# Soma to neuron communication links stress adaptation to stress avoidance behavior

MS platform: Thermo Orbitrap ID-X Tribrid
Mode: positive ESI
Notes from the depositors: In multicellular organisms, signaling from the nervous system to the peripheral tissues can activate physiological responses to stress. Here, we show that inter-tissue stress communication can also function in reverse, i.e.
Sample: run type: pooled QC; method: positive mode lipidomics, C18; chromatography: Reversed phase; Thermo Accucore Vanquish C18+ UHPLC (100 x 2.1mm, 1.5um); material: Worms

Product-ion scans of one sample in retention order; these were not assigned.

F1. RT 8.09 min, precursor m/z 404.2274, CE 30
# DOMINANT, >20%
54.1442,58.2145,60.7234,63.8406,94.4214,229.0408

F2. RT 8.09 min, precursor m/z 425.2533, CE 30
# DOMINANT, >20%
59.2786,145.8288,212.8906

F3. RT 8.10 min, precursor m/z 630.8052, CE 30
# DOMINANT, >20%
74.0313,123.1171,202.1080,216.1235,285.1832,324.9047,617.3379

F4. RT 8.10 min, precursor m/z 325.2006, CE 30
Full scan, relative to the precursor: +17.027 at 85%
# DOMINANT, >20%
52.2088,52.6126,108.6106,109.0674,187.6432

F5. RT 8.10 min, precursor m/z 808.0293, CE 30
# DOMINANT, >20%
184.0731,185.0765,186.0776
# MINOR, <5%
86.0963,124.9994,187.0804

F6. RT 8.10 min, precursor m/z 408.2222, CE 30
# DOMINANT, >20%
57.3024,85.2973,119.3401,271.4308

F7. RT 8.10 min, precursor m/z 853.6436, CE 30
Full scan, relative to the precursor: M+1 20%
# DOMINANT, >20%
146.9810,184.0729,670.4856,794.4822

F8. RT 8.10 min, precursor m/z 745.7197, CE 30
# DOMINANT, >20%
123.1170,184.0735,202.1081,216.1240,292.0484

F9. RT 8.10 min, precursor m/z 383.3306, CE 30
# DOMINANT, >20%
56.6053,89.7237,94.7346,99.9176,117.6925,284.6588,383.3299

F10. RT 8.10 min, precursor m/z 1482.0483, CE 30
# DOMINANT, >20%
184.0731
# INTERMEDIATE, 5-20%
185.0770
# MINOR, <5%
504.0378,716.5248,766.5400,767.5477,1343.4421

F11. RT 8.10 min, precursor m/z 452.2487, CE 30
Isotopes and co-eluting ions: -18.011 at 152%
# DOMINANT, >20%
50.1922,55.0430,105.7416,139.7238,175.3621,188.0698

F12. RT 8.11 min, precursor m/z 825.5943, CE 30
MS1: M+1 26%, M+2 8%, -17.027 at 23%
# DOMINANT, >20%
146.9815,184.0732,643.4688
# INTERMEDIATE, 5-20%
185.0768,621.4890,767.4524
# MINOR, <5%
337.2748,487.2206

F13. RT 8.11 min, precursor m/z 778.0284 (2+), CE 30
# DOMINANT, >20%
184.0731
# INTERMEDIATE, 5-20%
594.4578,605.4554,718.4501
# MINOR, <5%
185.0764,524.3151,595.4581,606.4593,729.4401,788.5198

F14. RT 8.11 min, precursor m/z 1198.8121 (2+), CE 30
# DOMINANT, >20%
184.0732
# INTERMEDIATE, 5-20%
172.0064,643.4720,667.1556,1549.4375

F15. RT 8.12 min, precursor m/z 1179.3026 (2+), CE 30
# DOMINANT, >20%
184.0726,524.3139,1308.1428
# INTERMEDIATE, 5-20%
205.3396,389.8226,955.8291,983.6422,1153.6836,1278.6744,2212.7209

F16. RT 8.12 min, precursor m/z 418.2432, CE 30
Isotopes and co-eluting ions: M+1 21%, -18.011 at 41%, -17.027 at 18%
# DOMINANT, >20%
123.4695,142.4001,144.8635,150.3742,165.2715

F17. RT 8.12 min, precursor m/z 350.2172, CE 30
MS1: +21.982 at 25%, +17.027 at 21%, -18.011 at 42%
# DOMINANT, >20%
52.1031,53.5414,65.8052,71.4889,101.9453,104.9954,105.3424

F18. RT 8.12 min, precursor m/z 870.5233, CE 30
# DOMINANT, >20%
146.9819,184.0740,605.4531,729.4481,788.5204
# INTERMEDIATE, 5-20%
217.8092,270.1620,272.1657,772.1586,817.9063

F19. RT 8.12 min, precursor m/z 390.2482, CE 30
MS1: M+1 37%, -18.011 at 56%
# DOMINANT, >20%
149.0232
# INTERMEDIATE, 5-20%
71.0854,88.1116,167.0340

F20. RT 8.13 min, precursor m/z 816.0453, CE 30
# DOMINANT, >20%
184.0731
# INTERMEDIATE, 5-20%
632.4705
# MINOR, <5%
86.0963,146.9818

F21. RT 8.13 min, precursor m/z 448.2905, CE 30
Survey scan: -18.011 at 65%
# DOMINANT, >20%
60.0838,82.9918,88.1124,171.1595,301.3030,309.9981

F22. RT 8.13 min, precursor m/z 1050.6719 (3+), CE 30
# DOMINANT, >20%
216.1232,285.1818,1050.6713
# INTERMEDIATE, 5-20%
847.2499,904.5794,1548.9082

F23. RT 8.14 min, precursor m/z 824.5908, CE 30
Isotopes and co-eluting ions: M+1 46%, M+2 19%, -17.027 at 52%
# DOMINANT, >20%
184.0731
# INTERMEDIATE, 5-20%
766.5441

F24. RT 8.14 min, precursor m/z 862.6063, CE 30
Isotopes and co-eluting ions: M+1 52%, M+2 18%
# DOMINANT, >20%
184.0730
# MINOR, <5%
256.7188,804.5601,846.4218

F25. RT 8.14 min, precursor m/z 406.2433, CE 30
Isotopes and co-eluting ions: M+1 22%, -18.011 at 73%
# DOMINANT, >20%
75.5662,82.4308,83.1712,88.1122,112.3087,381.9447

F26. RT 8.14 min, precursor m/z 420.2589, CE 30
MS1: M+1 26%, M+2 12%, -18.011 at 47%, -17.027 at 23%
# DOMINANT, >20%
88.9658,145.4612,240.3358

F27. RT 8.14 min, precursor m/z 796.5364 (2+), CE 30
# DOMINANT, >20%
184.0732
# INTERMEDIATE, 5-20%
166.2685,185.0756,186.0775,230.3781,623.5007,643.4731,957.7437

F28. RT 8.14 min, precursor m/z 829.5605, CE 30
# DOMINANT, >20%
184.0731
# MINOR, <5%
124.9994,185.0756

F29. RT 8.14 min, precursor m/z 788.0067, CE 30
# DOMINANT, >20%
146.9816,605.4537,729.4457
# INTERMEDIATE, 5-20%
86.0962,184.0733,299.2582,583.4709
# MINOR, <5%
93.0697,123.1165,487.2181

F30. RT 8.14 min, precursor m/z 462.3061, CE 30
# DOMINANT, >20%
57.8260,68.4944,73.3819,88.1119,102.1281,139.5819,160.9085,196.7462,272.5049,278.6678

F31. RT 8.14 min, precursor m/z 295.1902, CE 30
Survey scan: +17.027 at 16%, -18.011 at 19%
# DOMINANT, >20%
142.0586,168.1807,188.2398

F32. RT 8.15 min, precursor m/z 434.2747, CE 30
# DOMINANT, >20%
88.1118,115.9384,122.0490,181.1985,402.7115

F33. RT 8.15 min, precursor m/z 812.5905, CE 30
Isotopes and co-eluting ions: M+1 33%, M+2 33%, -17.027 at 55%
# DOMINANT, >20%
184.0732
# INTERMEDIATE, 5-20%
754.5439
# MINOR, <5%
175.8705,609.4839

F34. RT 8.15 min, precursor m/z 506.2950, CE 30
# DOMINANT, >20%
88.1120,109.6274,372.7844

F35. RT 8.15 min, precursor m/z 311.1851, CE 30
# DOMINANT, >20%
65.4658,146.4035,151.8742,201.4769

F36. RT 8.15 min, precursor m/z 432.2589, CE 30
# DOMINANT, >20%
88.1119,215.7691,220.7865,237.0750,265.9942,425.4242

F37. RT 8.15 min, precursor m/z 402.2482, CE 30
# DOMINANT, >20%
75.1283,88.1122,99.7146,107.2259,126.8196,322.2137,385.2421

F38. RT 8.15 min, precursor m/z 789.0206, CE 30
# DOMINANT, >20%
86.0963,146.9816,605.4533,606.4569,729.4462
# INTERMEDIATE, 5-20%
184.0732,299.2582,583.4722,730.4478
# MINOR, <5%
584.4747

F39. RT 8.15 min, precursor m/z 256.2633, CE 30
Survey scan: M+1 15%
# DOMINANT, >20%
256.2637
# INTERMEDIATE, 5-20%
119.2762

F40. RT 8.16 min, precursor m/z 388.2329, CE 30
# DOMINANT, >20%
88.1122,166.2165,180.0452,271.2684

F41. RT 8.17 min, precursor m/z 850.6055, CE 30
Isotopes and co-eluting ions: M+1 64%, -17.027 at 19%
# DOMINANT, >20%
184.0729
# INTERMEDIATE, 5-20%
146.9823,667.4752,792.5551
# MINOR, <5%
433.3636

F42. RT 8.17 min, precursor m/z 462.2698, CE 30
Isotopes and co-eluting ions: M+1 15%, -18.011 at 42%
# DOMINANT, >20%
59.0602,88.1122,102.1276,301.8312,309.6777,399.0018

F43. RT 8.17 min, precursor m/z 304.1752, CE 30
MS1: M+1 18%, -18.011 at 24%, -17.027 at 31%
# DOMINANT, >20%
142.8671,227.7014,251.9975

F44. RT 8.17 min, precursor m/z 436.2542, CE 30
# DOMINANT, >20%
71.0857,85.1190,149.0234,319.7208,386.6904

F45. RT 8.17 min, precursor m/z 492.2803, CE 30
# DOMINANT, >20%
53.9429,70.9787,88.1117,102.1281,436.1591

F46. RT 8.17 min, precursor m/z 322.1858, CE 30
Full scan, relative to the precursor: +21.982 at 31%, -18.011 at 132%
# DOMINANT, >20%
55.9421,104.9207,133.9368,134.0782

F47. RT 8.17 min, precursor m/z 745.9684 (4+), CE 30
# DOMINANT, >20%
216.1236,279.2372,285.1821,327.2893,533.3355,691.9376,692.1835,745.9678,982.5743,2699.8293

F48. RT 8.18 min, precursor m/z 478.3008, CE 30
# DOMINANT, >20%
88.1120
# INTERMEDIATE, 5-20%
285.6066,416.7130

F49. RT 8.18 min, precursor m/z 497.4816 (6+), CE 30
# DOMINANT, >20%
295.1797,306.4056,385.0558,448.4290,621.9092,1033.5891,1358.3557,1484.4683

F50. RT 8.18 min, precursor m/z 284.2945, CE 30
# DOMINANT, >20%
51.2168,179.6020,284.2957

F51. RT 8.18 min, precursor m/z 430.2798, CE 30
# DOMINANT, >20%
88.1120,97.0095,134.9207,145.1234,229.8699

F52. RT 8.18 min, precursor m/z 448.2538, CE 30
# DOMINANT, >20%
63.7074,88.1120,94.7479,111.0446,111.6455,111.6553,126.6475,241.1318

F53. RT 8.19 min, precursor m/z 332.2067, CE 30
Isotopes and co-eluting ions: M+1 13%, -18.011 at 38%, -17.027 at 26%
# DOMINANT, >20%
56.9529,68.9793,86.8769,143.8370,169.0868,177.2079,212.8630

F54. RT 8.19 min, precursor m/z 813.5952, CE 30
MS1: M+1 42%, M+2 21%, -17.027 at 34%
# DOMINANT, >20%
86.0963,146.9814,184.0729,631.4678,755.4615
# INTERMEDIATE, 5-20%
185.0772,218.1877,325.2772,332.1529,609.4943

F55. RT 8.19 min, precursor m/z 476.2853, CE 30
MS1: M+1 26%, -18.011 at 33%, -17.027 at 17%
# DOMINANT, >20%
88.1125,97.9197,167.1213,189.1837

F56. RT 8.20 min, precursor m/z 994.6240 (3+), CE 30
# DOMINANT, >20%
216.1234,285.1829,298.2003,994.6305
# INTERMEDIATE, 5-20%
485.2877,499.3050,999.6197,1200.2297,1265.7646,1759.4633

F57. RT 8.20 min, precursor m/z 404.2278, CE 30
# DOMINANT, >20%
59.0600,88.1119,95.9954,124.9735,385.9182

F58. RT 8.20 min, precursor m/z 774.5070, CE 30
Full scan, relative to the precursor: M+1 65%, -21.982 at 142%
# DOMINANT, >20%
184.0735,633.4843
# INTERMEDIATE, 5-20%
81.2806,126.6349

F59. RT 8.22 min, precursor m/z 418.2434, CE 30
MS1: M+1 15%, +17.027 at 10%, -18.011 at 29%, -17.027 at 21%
# DOMINANT, >20%
58.8433,59.2480,88.1117,109.4316,139.8748,154.8622,161.6862,196.7354,280.3685

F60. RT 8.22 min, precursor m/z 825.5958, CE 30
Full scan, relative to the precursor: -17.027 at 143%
# DOMINANT, >20%
146.9815,184.0731,643.4691,767.4562
# INTERMEDIATE, 5-20%
341.3238,621.4885,825.6058
# MINOR, <5%
123.1169,185.0757,340.3237
